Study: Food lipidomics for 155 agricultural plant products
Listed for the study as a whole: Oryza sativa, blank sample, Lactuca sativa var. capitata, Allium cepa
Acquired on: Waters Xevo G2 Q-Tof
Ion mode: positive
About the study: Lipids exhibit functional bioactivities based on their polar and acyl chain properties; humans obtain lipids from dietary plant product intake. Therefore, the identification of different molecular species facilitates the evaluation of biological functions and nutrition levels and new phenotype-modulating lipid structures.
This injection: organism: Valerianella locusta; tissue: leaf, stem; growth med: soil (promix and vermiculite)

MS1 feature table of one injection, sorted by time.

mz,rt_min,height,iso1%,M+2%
679.6363,8.77,7.8e2,-,-
691.5092,8.77,3.9e2,-,-
1278.3829,8.77,3.9e2,-,-
757.5660,8.77,3.8e2,-,-
827.7836,8.77,3.3e2,-,-
687.6136,8.77,2.7e2,-,-
149.9215,8.77,2.7e2,-,-
714.5107,8.77,8.4e2,-,-
853.7896,8.77,6.5e2,-,-
425.7936,8.77,6.0e2,-,-
941.8333,8.77,5.6e2,-,-
1279.3566,8.77,5.2e2,-,-
802.7541,8.77,5.0e2,-,-
784.5466,8.77,4.9e2,48,-
279.0960,8.77,4.7e2,-,-
732.6761,8.77,3.9e2,-,-
964.8006,8.77,3.3e2,-,-
1421.0209,8.77,3.2e2,-,-
205.1953,8.77,2.7e2,-,-
695.4752,8.77,2.6e2,-,-
967.8294,8.78,7.5e2,-,-
716.5317,8.78,2.7e2,-,-
894.5678,8.79,5.5e2,-,-
969.8550,8.79,5.2e2,-,-
892.8244,8.79,4.8e2,-,-
203.1816,8.79,3.8e2,-,-
954.8196,8.79,3.1e2,-,-
545.4942,8.79,3.0e2,-,-
780.5435,8.79,2.7e2,-,-
720.6564,8.80,9.5e2,20,-
931.7720,8.80,5.1e2,-,-
279.1647,8.80,3.4e2,-,-
759.6798,8.80,3.0e2,-,-
1008.8843,8.80,2.9e2,64,-
219.2120,8.81,3.6e2,-,-
838.7653,8.81,2.8e2,-,-
967.8400,8.82,1.0e3,-,-
1014.8100,8.82,9.3e2,-,-
894.5184,8.82,3.6e2,-,-
756.5454,8.82,3.4e2,-,-
